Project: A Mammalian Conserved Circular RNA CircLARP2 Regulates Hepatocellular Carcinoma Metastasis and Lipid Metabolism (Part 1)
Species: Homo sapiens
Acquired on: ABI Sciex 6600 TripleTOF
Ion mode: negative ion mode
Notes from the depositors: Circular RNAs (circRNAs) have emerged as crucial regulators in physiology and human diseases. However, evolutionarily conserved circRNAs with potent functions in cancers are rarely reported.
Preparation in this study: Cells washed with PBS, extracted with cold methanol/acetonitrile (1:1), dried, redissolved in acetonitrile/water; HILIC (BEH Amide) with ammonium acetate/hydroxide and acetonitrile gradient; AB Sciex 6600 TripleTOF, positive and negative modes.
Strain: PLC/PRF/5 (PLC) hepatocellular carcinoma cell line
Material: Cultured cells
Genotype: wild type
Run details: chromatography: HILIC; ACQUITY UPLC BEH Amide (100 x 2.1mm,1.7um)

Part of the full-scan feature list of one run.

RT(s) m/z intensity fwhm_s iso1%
329 680.957 1.6e3 6 -
329 236.999 1.4e3 8 -
329 156.988 1.2e3 11 -
329 1114.947 1.1e3 6 -
329 627.976 1.1e3 3 -
329 1188.955 1.1e3 3 -
330 228.089 2.1e3 3 -
330 184.056 2.0e3 7 -
330 319.000 1.9e3 12 -
330 262.067 1.9e3 9 -
330 171.141 1.2e3 4 -
331 190.015 3.8e3 4 -
331 233.090 2.0e3 5 -
331 230.046 1.2e3 5 -
331 146.085 1.1e3 8 -
331 375.006 6.8e3 4 -
331 487.089 6.2e3 4 -
331 217.003 4.2e3 4 -
331 773.093 4.0e3 2 -
331 294.055 2.9e3 3 -
331 263.097 2.7e3 5 -
331 604.017 2.4e3 3 -
331 108.012 1.8e3 5 -
331 213.054 1.7e3 3 -
331 233.085 1.4e3 5 -
331 130.086 1.4e3 6 -
331 132.064 1.3e3 3 -
331 233.155 1.3e3 7 -
331 620.030 1.1e3 7 -
332 434.114 7.3e3 5 -
332 696.170 6.4e3 3 -
332 638.101 4.2e3 3 -
332 374.040 3.8e3 4 -
332 227.101 3.5e3 4 -
332 78.959 3.2e3 5 -
332 486.036 3.1e3 2 -
332 568.038 2.5e3 3 -
332 523.102 2.3e3 3 -
332 210.036 2.2e3 5 -
332 257.112 2.2e3 5 -
